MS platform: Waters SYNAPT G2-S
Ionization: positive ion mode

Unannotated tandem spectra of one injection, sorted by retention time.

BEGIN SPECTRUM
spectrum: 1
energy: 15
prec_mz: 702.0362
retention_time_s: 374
MZ           RA
54.0208      52
57.9863      65
60.9087      50
65.0175      47
66.0242      58
72.0956      43
72.9285      68
73.8764      48
84.0329      58
95.1128      61
108.9071     58
110.0708     100
120.0813     55
129.1010     46
134.9613     49
143.0819     82
168.0815     47
482.2637     57
END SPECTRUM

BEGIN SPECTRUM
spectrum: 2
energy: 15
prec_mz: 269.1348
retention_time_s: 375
MZ           RA
70.9777      2
78.0427      2
122.0056     24
128.9851     2
139.8663     2
155.8614     6
165.0230     6
167.0897     2
174.7829     3
182.0482     3
195.0319     2
208.0049     2
210.8822     4
211.0872     3
213.0789     3
227.0559     4
255.0848     3
269.1345     100
END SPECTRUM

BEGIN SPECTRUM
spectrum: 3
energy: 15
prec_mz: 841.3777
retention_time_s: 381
MZ           RA
84.0813      59
86.0964      81
110.0714     100
120.0807     36
129.1016     79
195.0872     30
235.1215     37
824.4265     31
831.2536     30
832.0024     31
833.4090     48
833.8761     42
834.5021     36
834.8041     44
834.9362     38
835.8717     34
836.9289     65
839.3316     34
END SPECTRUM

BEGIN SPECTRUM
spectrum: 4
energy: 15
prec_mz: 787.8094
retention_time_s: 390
MZ           RA
84.0804      91
86.0960      67
110.0717     100
120.0800     73
129.1022     50
159.0782     40
159.0920     48
237.1332     43
251.1483     69
655.1192     40
656.3290     49
722.0370     43
748.4188     55
765.0496     41
783.3893     41
784.7327     62
785.2936     53
785.7918     51
END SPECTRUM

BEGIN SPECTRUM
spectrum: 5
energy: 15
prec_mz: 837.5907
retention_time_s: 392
MZ           RA
72.0812      44
84.0815      49
86.0961      77
110.0690     37
120.0806     100
129.1023     44
748.6123     37
756.4131     38
794.6142     57
803.8265     48
806.1880     45
809.5058     77
812.3482     42
814.1267     38
825.1938     56
830.1118     44
831.6633     39
835.6757     50
END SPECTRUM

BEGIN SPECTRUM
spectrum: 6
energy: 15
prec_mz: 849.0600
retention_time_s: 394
MZ           RA
84.0802      47
110.0723     55
576.3068     46
758.4734     50
765.9555     70
781.1008     77
783.6996     53
787.1961     50
805.9652     53
826.7280     46
827.3945     61
827.4133     57
834.7441     53
834.9731     60
837.1835     49
841.7473     66
843.0969     100
849.0516     73
END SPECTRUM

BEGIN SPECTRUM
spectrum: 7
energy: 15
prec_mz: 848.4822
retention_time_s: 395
MZ           RA
52.0410      35
62.0664      38
63.8910      40
67.9710      100
70.0546      34
72.9784      42
93.9963      37
95.8766      43
102.8957     30
103.9491     32
104.0004     29
127.0462     36
270.2724     30
804.9185     33
820.2525     30
837.7207     33
839.1404     31
844.3024     39
END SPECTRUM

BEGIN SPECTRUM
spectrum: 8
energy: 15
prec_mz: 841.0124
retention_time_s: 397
MZ           RA
84.0791      46
86.0971      51
120.0840     41
128.8817     64
237.1344     38
692.4354     100
693.7004     44
715.3356     42
721.4079     54
740.7181     39
775.2489     67
785.0568     56
787.1935     39
792.1495     46
794.9929     59
797.7318     40
816.6473     40
830.8812     65
END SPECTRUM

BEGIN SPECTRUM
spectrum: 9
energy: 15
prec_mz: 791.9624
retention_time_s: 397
MZ           RA
129.1015     92
237.1312     85
252.2324     100
258.1413     78
305.8186     49
344.3404     57
565.8293     75
587.3122     50
705.2737     48
714.9800     60
723.0728     49
728.7313     59
728.7898     48
734.1187     53
744.9105     68
751.9273     54
752.0375     46
789.8406     59
END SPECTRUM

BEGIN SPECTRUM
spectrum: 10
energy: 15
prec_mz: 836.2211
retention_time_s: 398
MZ           RA
86.0951      43
110.0719     33
129.1028     35
237.1352     48
457.2346     28
515.9725     54
686.1832     26
703.7868     32
775.2773     35
780.7149     27
814.3853     26
815.7411     66
818.2978     35
825.0435     100
826.0823     25
826.3073     62
834.0695     31
834.4282     32
END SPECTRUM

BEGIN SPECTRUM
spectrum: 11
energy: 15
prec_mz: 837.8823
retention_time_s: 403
MZ           RA
84.0443      87
86.0967      58
152.0377     56
209.0913     56
776.2054     75
786.5886     100
788.3433     64
803.2440     98
808.7952     60
815.7087     60
819.0961     80
820.9517     51
821.6533     70
823.8907     56
832.3103     90
833.1422     78
833.4100     68
836.2980     72
END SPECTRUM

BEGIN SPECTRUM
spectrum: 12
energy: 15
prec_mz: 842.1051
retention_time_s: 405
MZ           RA
84.0436      55
84.0805      59
86.0959      56
120.0813     65
129.1038     100
238.7284     56
737.0709     71
742.3796     91
754.8652     54
784.8441     70
809.4355     57
809.4788     59
821.3481     58
825.0665     74
826.8018     91
827.5746     84
839.1019     79
839.4117     96
END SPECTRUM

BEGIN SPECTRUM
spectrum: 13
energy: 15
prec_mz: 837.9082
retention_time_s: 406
MZ           RA
70.0642      57
84.0442      54
84.0809      55
120.0812     82
129.1015     98
159.0909     50
190.8484     57
636.0483     57
711.3744     56
717.5468     58
759.7188     100
769.8693     51
777.4947     60
807.7606     77
812.8822     77
825.4351     54
826.6148     51
830.8430     52
END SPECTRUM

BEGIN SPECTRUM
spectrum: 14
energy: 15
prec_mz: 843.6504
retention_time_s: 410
MZ           RA
84.0443      55
84.0807      91
86.0965      83
120.0806     69
129.1021     100
709.7372     50
793.1262     65
799.4095     53
818.3393     52
819.6372     68
820.5953     72
821.6657     74
832.3940     58
833.7443     54
839.4261     61
841.7701     88
842.0229     87
842.0460     61
END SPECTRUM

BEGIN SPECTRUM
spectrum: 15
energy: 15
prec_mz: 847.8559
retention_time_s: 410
MZ           RA
84.0817      46
697.1940     47
737.5328     58
793.4017     94
798.2278     51
802.0253     47
802.7413     66
817.7726     61
819.2809     56
821.0863     51
829.4688     75
829.7850     83
831.7191     52
839.2883     51
840.7831     63
842.0002     47
842.2522     100
843.0342     47
END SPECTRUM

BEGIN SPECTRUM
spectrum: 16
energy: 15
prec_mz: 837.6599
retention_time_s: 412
MZ           RA
84.0803      79
86.0964      56
129.1024     58
136.0752     58
577.2916     58
621.1683     80
622.4996     53
663.1376     62
693.9588     63
700.0297     100
706.1972     65
706.3723     68
751.4478     81
778.1053     57
796.8296     56
802.4154     86
803.1522     52
820.2889     63
END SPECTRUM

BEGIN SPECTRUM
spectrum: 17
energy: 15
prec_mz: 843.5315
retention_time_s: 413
MZ           RA
52.0277      37
74.1048      59
101.0334     87
110.0696     38
178.1190     38
364.8710     40
771.2795     51
802.6009     84
805.2408     51
806.8292     50
811.5518     41
822.5958     77
827.0645     73
827.7036     38
828.4468     82
829.6504     50
832.6696     100
841.7594     39
END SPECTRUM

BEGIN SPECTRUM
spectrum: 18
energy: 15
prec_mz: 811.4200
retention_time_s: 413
MZ           RA
84.0809      88
120.0804     71
129.1036     55
697.6956     49
734.9379     67
762.7144     87
764.3708     96
765.7900     48
769.2579     47
775.0441     69
776.5748     60
791.4700     61
795.8107     51
795.9588     62
803.7590     62
806.8848     59
806.9162     60
807.3409     100
END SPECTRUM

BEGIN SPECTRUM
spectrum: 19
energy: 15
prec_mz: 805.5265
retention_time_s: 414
MZ           RA
120.0796     11
125.0014     11
129.1023     13
184.0731     100
201.8018     11
376.0135     10
528.6490     10
682.0301     11
708.8221     10
717.7192     10
726.2819     24
763.2618     15
775.3885     10
785.3699     10
792.5606     10
797.1954     17
798.0565     13
799.1557     11
END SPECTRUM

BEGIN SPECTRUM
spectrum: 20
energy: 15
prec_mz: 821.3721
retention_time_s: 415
MZ           RA
84.0808      62
120.0810     47
183.1463     43
527.8732     44
719.3532     53
752.0707     50
762.5815     54
765.1102     46
768.4992     58
769.8401     47
775.5703     70
778.1505     58
792.5731     51
800.9390     64
808.1833     100
813.3898     46
815.9200     79
818.3143     49
END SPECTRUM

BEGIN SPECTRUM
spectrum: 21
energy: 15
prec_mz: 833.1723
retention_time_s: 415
MZ           RA
184.0721     49
222.1349     53
294.8212     78
366.0671     51
525.2250     46
697.3472     47
714.2028     64
715.2775     54
717.4637     55
728.3596     67
756.0685     66
782.5352     100
813.8781     69
815.6149     51
819.4244     64
826.1195     54
827.7979     61
830.0568     54
END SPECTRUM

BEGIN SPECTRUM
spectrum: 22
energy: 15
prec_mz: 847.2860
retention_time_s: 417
MZ           RA
54.0697      96
64.9118      71
78.1036      58
84.0808      54
91.9553      61
126.0337     55
129.1015     55
717.6961     61
781.3469     67
791.6406     100
811.8514     59
821.5658     64
823.8785     81
828.1692     89
828.7862     84
831.0078     69
835.0736     78
841.1594     90
END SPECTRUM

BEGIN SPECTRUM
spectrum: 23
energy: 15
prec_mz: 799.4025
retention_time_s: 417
MZ           RA
84.0816      77
86.0966      62
110.0701     48
120.0808     60
129.1026     68
494.5821     53
662.3391     94
714.1603     78
748.2497     52
760.1667     53
764.0610     48
766.4312     48
772.4874     77
773.9885     100
783.8466     46
785.2476     62
791.8470     76
794.5229     53
END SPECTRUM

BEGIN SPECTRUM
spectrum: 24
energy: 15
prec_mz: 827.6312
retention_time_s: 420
MZ           RA
70.0655      66
120.0813     60
159.0915     83
173.1285     84
550.2889     65
588.2728     62
605.8235     70
710.0635     88
727.3873     56
746.8542     62
748.1955     71
752.5421     65
755.9764     62
757.7799     100
762.6420     65
774.7679     52
818.1926     65
823.6466     65
END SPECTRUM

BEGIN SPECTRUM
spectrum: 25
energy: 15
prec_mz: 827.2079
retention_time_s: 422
MZ           RA
110.0717     47
165.1037     49
302.1532     37
596.3080     37
649.1493     70
664.9698     61
675.3154     45
686.4681     44
737.3715     96
737.5327     37
761.0581     100
766.6248     38
780.7377     51
792.7272     42
795.8909     47
806.1219     79
814.0018     49
822.5428     68
END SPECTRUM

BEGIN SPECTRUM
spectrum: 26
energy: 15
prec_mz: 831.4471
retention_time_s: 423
MZ           RA
84.0816      48
129.1024     55
184.0747     52
236.0536     71
302.9546     100
692.3831     69
713.0544     80
747.1916     43
759.0818     68
763.0590     41
778.6293     46
783.7051     39
788.0734     83
799.1064     87
812.1086     57
815.0944     41
818.5043     83
819.9138     45
END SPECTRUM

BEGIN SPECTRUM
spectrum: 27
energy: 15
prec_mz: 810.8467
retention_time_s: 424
MZ           RA
110.0718     59
120.0811     62
129.1029     69
184.0709     45
187.1439     54
574.0842     62
677.5750     82
707.6854     39
710.6553     44
742.5149     54
750.3674     40
775.3939     100
777.3903     40
787.0198     83
787.1359     43
799.6688     54
800.7947     40
806.7446     48
END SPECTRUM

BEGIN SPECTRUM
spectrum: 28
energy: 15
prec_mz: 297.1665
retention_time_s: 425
MZ           RA
54.0823      16
64.0056      9
67.9830      14
73.9198      11
74.9170      65
90.9904      11
106.9815     10
111.9917     17
122.8909     14
123.1212     22
124.0606     11
139.9340     23
147.1261     17
178.0647     18
186.2331     13
206.9345     10
218.0851     15
297.1654     100
END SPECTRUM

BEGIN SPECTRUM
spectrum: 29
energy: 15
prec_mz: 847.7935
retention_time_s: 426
MZ           RA
120.0806     55
129.1014     70
737.7675     41
738.4766     71
743.2100     52
780.4180     54
796.9541     45
809.3206     84
811.6540     59
829.7426     46
838.6053     59
841.4519     65
841.6453     52
844.5739     76
845.0616     55
846.1949     82
846.2805     40
846.2911     100
END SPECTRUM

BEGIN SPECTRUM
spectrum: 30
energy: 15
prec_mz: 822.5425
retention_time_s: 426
MZ           RA
120.0815     59
369.1710     67
618.5092     42
678.3449     47
715.5092     84
724.8035     61
727.1340     45
734.6661     100
736.9926     61
738.0893     43
744.5306     47
745.3802     71
763.6271     49
786.1803     67
786.6631     50
795.2621     59
800.4943     65
818.8489     62
END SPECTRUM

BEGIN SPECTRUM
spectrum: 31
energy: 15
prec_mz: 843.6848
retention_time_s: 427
MZ           RA
86.0960      56
110.0713     68
120.0798     55
285.1269     59
547.1443     57
610.5690     67
632.3262     77
694.3679     65
708.2075     59
750.7024     92
755.9142     60
785.2079     86
789.3938     58
790.4128     79
791.7343     74
795.5379     68
832.1343     100
836.3296     93
END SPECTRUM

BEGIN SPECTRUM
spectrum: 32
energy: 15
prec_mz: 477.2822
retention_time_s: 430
MZ           RA
57.9289      6
59.9279      6
66.9543      6
74.9108      5
80.0010      4
81.8882      9
83.1030      5
103.9447     8
105.0238     6
108.9440     6
115.0406     5
115.0744     5
126.0044     21
126.1523     8
250.2804     6
304.9415     7
432.9852     8
477.2842     100
END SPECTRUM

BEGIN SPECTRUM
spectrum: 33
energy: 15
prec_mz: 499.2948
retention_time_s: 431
MZ           RA
123.0081     2
126.0199     2
198.1960     3
243.8886     2
245.8194     2
267.2125     2
287.1230     2
296.2448     2
309.1825     3
320.2138     3
359.0042     4
381.1404     2
446.9470     2
457.5294     3
462.2675     3
486.7651     2
499.2899     100
499.3005     87
END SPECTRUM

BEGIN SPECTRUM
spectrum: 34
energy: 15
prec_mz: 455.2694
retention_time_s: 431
MZ           RA
89.0079      2
133.1001     2
139.0525     2
165.1286     2
216.9503     2
235.1541     2
247.0820     2
292.1067     2
316.2221     2
351.0610     4
381.7958     3
405.0647     2
413.2719     2
418.3462     2
419.1065     2
422.2128     4
426.2298     2
455.2705     100
END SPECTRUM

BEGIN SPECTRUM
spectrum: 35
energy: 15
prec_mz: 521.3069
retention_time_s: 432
MZ           RA
154.0955     5
205.0672     2
254.0288     1
352.3462     2
406.8558     1
409.1731     2
420.1748     1
429.0436     2
463.7636     2
465.6663     2
467.7916     1
479.8009     2
486.2539     2
486.6832     2
502.2635     2
516.8313     2
517.1861     2
521.3078     100
END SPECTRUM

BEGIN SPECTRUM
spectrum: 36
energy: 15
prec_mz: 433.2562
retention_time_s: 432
MZ           RA
58.0429      14
91.9773      3
131.0503     3
134.0576     4
138.1322     6
172.9705     6
187.0951     7
189.8447     3
226.8042     5
233.1137     4
331.1782     5
332.2277     5
345.1198     5
366.3295     5
369.8430     4
417.2264     4
430.2776     5
433.2601     100
END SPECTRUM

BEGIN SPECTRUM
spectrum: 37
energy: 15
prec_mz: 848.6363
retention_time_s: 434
MZ           RA
127.9646     57
129.1020     43
153.1428     44
188.0528     75
625.3287     51
732.1768     63
772.8424     54
785.7918     49
820.5753     72
821.1580     42
824.7423     100
826.0194     47
828.5746     42
830.4599     44
831.1497     44
833.1292     81
835.3563     71
846.9285     94
END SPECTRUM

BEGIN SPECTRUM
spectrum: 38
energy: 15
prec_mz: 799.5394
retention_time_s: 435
MZ           RA
84.0436      55
130.0636     26
187.0878     29
351.2082     32
575.4705     29
652.3378     33
672.5795     69
694.9591     38
724.8591     35
730.2941     34
743.2194     35
756.7291     33
782.4113     30
784.1941     100
788.3524     29
788.7542     31
795.0682     28
797.4811     32
END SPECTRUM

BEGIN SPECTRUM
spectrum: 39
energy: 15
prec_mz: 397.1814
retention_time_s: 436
MZ           RA
112.9884     38
148.1055     21
157.0836     33
163.0898     47
169.8734     23
223.0434     34
241.7858     36
241.9647     27
253.2000     36
278.1326     34
285.9641     22
292.9680     26
300.8191     22
338.1685     31
345.2295     22
357.2259     58
367.7152     30
397.1779     100
END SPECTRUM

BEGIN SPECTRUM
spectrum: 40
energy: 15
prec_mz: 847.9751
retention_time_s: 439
MZ           RA
84.0437      73
84.0804      82
129.1013     100
130.0638     68
159.0906     78
572.3027     54
663.0036     73
704.4949     65
720.2968     60
733.0401     71
749.3466     63
754.9232     56
769.3979     94
772.1226     64
787.2080     96
802.8065     72
803.9062     73
832.7792     70
END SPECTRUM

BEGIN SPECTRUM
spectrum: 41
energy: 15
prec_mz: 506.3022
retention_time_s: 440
MZ           RA
122.0982     1
336.1150     1
364.8711     1
370.4503     1
390.1114     1
402.2546     1
421.4466     1
424.1476     1
427.7886     1
445.0231     1
468.7278     1
490.1303     1
506.3025     100
END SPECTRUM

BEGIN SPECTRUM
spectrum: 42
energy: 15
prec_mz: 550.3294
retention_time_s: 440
MZ           RA
89.0577      1
173.0508     1
187.0823     1
373.3075     1
393.0855     1
405.1856     1
410.7499     1
421.1843     1
478.8557     1
479.5834     1
500.2185     1
509.2590     1
510.7182     1
535.2980     1
536.2285     1
543.5250     1
548.2781     1
550.3286     100
END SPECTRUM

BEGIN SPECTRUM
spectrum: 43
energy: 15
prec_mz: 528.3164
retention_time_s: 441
MZ           RA
326.9634     1
336.7943     1
353.2626     1
368.0088     1
408.1825     1
424.2875     1
446.1559     1
446.4478     1
458.9373     1
469.1118     1
477.2449     1
479.2766     1
483.6812     1
492.1917     1
492.6565     1
495.4805     1
502.6796     1
528.3163     100
END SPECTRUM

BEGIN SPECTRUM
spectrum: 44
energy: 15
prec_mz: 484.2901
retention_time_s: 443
MZ           RA
67.0563      4
95.0650      2
120.9585     2
144.8467     2
146.0750     3
164.9175     2
229.1358     3
245.7782     2
295.1534     2
298.0645     2
340.7445     2
363.8205     4
438.0555     3
455.2787     2
460.9146     2
461.2206     3
476.9930     2
484.2907     100
END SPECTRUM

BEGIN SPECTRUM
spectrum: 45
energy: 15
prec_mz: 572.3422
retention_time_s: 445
MZ           RA
107.0839     3
184.0720     8
240.9381     13
282.0804     4
287.1450     3
295.0276     3
300.0941     5
301.1062     5
327.0828     4
387.3405     4
391.2356     5
449.0498     4
461.9585     6
487.0444     3
519.4528     4
539.7612     4
542.3182     7
572.3400     100
END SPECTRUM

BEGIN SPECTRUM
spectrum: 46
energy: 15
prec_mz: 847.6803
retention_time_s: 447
MZ           RA
84.0440      49
136.0757     89
684.7018     43
710.0443     56
727.9303     74
735.0118     84
738.8750     43
749.7021     100
769.9506     45
777.3685     56
788.8398     46
791.0697     70
810.9717     43
811.5704     85
832.5956     55
832.9047     81
838.4208     53
840.5040     55
END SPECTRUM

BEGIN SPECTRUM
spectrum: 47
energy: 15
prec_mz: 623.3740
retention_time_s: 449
MZ           RA
89.0600      1
183.1036     1
224.0641     1
229.1236     1
292.9695     1
315.1721     1
359.1974     1
440.2494     1
478.2676     1
479.4761     1
505.5502     1
541.5097     1
563.3356     1
567.1204     1
593.3382     1
596.6879     1
607.6804     1
623.3785     100
END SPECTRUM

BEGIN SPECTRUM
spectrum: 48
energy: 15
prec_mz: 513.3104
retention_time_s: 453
MZ           RA
82.9800      1
133.0856     1
141.0669     1
166.0928     1
188.1133     1
208.0650     1
304.1859     1
319.2423     3
351.7674     1
377.2062     1
447.2642     1
453.6526     2
462.2655     3
462.2790     1
463.2747     1
481.2749     1
491.2790     2
513.3104     100
END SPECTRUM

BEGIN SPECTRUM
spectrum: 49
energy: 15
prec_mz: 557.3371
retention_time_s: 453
MZ           RA
106.9524     1
124.9965     1
148.1046     2
184.0720     1
262.2670     2
295.9391     1
339.1891     2
389.1018     1
407.6925     3
425.2620     2
429.0808     1
433.9340     1
448.8896     1
485.3856     2
499.2408     2
500.2380     1
513.9830     1
557.3388     100
END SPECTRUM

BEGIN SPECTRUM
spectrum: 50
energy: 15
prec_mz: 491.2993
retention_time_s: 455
MZ           RA
89.0606      4
188.0689     4
316.1142     9
339.9381     4
347.3975     4
360.1709     6
401.2845     4
403.8083     5
413.0418     5
423.1285     5
433.2523     6
438.4730     5
446.9091     5
458.1696     6
467.2797     5
471.8842     4
471.9415     14
491.2964     100
END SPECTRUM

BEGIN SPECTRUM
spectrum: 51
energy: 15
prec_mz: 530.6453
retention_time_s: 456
MZ           RA
227.0591     6
239.1154     15
257.1723     6
262.9442     6
315.1406     8
350.3841     7
363.0938     9
370.1064     10
429.8336     10
450.7608     7
451.2518     7
456.8144     11
473.7378     8
482.6846     8
488.6522     6
497.3015     6
521.5421     14
530.6486     100
END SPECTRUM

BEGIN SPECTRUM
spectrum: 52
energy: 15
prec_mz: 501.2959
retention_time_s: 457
MZ           RA
59.0477      5
69.0695      5
84.0826      5
181.0565     5
201.1614     4
207.1520     6
292.0868     4
313.7705     6
341.0079     4
384.6561     6
401.1197     6
404.3894     7
408.4309     7
409.4315     4
447.3029     8
461.1452     5
469.2768     8
501.2944     100
END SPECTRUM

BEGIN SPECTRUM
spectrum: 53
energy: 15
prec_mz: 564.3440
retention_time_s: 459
MZ           RA
53.0499      1
70.9581      1
74.8914      1
113.0582     1
122.1046     1
126.0233     1
184.8650     1
208.2048     1
243.7238     3
258.9917     1
262.7051     1
272.8833     1
277.0476     1
354.9499     1
395.0112     1
408.9662     1
483.2569     1
564.3438     100
END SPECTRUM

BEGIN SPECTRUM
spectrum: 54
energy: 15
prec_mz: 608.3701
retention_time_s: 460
MZ           RA
129.8318     1
332.1539     1
400.9249     1
511.0738     1
513.1917     1
518.5969     1
542.3259     1
555.6590     1
564.6724     1
576.1307     1
581.5252     1
584.6553     1
585.3330     1
587.3336     1
608.3705     100
END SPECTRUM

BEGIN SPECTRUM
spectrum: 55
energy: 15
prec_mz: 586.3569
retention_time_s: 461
MZ           RA
86.0955      1
124.0808     1
127.0736     1
201.0758     1
231.1288     1
313.1243     1
403.0328     1
416.8292     1
434.1076     1
447.2426     1
528.4458     1
557.3334     1
564.6672     2
565.0133     1
583.4672     1
586.3580     100
END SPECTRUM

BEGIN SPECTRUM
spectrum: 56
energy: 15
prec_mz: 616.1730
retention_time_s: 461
MZ           RA
122.0635     5
497.1424     6
498.1479     35
499.1498     14
500.1550     2
557.1601     70
558.1629     33
559.1555     3
559.1664     4
616.1731     100
END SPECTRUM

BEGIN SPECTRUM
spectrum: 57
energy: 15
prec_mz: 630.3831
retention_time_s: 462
MZ           RA
83.0627      1
180.0872     1
410.2024     2
423.2434     1
431.9648     1
461.0281     2
471.8321     1
502.6942     1
520.7188     1
524.6760     1
533.5668     1
569.9788     1
575.3337     1
597.4965     1
609.0187     6
609.8671     1
612.1601     1
630.3843     100
END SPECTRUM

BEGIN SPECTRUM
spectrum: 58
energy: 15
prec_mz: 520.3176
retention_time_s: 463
MZ           RA
53.9549      3
69.9859      3
74.0108      5
76.0248      2
84.9190      4
86.0824      5
92.9515      2
104.0896     5
107.8558     5
116.0235     2
130.9560     3
143.8489     2
212.9051     9
289.2603     2
304.2566     2
399.6915     4
433.7573     2
520.3181     100
END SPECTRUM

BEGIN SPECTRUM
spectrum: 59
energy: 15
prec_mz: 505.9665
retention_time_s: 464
MZ           RA
76.0217      4
117.0691     3
118.0122     2
120.9703     2
172.0657     2
202.8390     12
314.8864     4
390.2165     3
428.2447     4
447.2859     6
463.9345     4
469.2900     5
483.2703     5
484.9800     2
486.2810     6
487.1738     5
499.0210     2
505.9661     100
END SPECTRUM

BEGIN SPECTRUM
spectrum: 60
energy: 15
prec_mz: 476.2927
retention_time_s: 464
MZ           RA
88.0195      2
132.8775     3
174.8898     2
218.9603     8
226.1046     1
233.0674     1
243.8223     2
339.1604     1
343.2085     2
365.7046     1
374.7641     1
377.1784     2
416.4412     2
420.3616     3
437.2326     1
455.2420     2
466.3955     1
476.2928     100
END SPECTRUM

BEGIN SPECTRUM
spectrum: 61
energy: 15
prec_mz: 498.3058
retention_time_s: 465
MZ           RA
145.0165     1
179.9317     1
199.0142     2
199.0231     1
203.0567     2
244.8935     5
375.6786     2
418.2448     1
422.9026     3
426.7348     2
434.2352     2
469.7900     1
481.7708     2
482.9424     2
484.1285     2
485.3722     1
491.4196     2
498.3040     100
END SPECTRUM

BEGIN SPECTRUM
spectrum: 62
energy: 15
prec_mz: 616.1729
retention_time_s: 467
MZ           RA
57.0271      2
497.1413     5
498.1473     42
499.1507     10
557.1604     68
558.1628     27
559.1682     8
616.1725     100
END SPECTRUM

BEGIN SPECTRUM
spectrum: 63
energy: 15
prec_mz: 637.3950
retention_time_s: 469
MZ           RA
475.3159     1
525.3108     1
555.8179     1
557.3350     1
561.5569     1
594.6500     1
611.0344     1
637.3947     100
END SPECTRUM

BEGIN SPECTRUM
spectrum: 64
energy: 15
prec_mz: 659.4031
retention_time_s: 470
MZ           RA
253.1534     1
382.7885     3
388.7883     1
436.2053     2
468.1205     1
549.3190     2
552.6284     1
558.1567     8
559.1711     2
560.6614     1
566.3164     1
617.1706     10
617.1818     3
618.1650     1
618.1811     3
631.3646     1
640.0230     1
659.4045     100
END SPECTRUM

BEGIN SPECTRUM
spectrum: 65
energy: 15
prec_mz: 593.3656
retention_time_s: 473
MZ           RA
89.0600      1
144.0696     1
271.1534     1
297.9128     1
297.9211     1
297.9286     1
339.1913     1
369.8893     1
396.1360     1
417.2414     1
453.0260     1
550.3281     1
560.3749     1
569.6533     1
576.3292     1
577.5905     1
588.3552     1
593.3669     100
END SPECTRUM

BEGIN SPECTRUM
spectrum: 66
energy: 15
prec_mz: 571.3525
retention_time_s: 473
MZ           RA
88.0219      1
287.1199     1
315.1744     1
316.9262     2
318.9203     1
343.2091     1
400.0242     1
435.9175     1
483.2580     3
518.8486     2
535.3596     1
544.9033     1
555.0038     2
563.5859     2
563.7373     1
568.9927     2
569.6813     1
571.3530     100
END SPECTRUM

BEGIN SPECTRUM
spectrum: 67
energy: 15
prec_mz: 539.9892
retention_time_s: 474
MZ           RA
119.0932     5
263.1365     5
343.1798     4
347.7882     7
353.7233     4
400.0902     5
407.3863     4
424.2513     6
443.2545     5
482.1018     4
501.2786     9
504.2637     5
505.3075     13
515.7812     7
519.9792     5
526.5027     8
539.9827     35
539.9945     100
END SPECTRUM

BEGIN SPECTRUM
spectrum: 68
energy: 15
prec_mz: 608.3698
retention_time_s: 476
MZ           RA
459.2123     1
564.6603     1
586.0615     1
588.6946     1
589.1830     1
594.3502     1
597.9060     1
608.3698     100
END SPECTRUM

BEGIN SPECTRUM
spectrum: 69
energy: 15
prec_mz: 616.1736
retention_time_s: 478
MZ           RA
498.1459     36
499.1495     12
500.1485     3
557.1605     74
558.1641     27
558.1746     7
559.1654     5
616.1736     100
END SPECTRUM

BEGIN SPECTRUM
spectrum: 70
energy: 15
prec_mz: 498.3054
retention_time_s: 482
MZ           RA
471.2915     1
498.3058     100
END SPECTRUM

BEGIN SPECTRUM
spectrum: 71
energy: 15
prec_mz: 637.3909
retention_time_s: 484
MZ           RA
636.8757     1
637.3903     100
637.7188     5
637.8262     1
637.8517     1
END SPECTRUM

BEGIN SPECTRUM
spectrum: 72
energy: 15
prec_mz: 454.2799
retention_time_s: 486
MZ           RA
89.0596      1
173.1330     1
186.1262     1
187.1454     1
222.2307     1
407.2203     1
409.9429     1
454.2796     100
END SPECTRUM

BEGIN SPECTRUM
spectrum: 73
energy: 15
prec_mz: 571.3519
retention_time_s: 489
MZ           RA
549.3248     1
571.3520     100
END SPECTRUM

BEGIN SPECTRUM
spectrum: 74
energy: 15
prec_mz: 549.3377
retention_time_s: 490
MZ           RA
549.3394     100
549.6657     5
END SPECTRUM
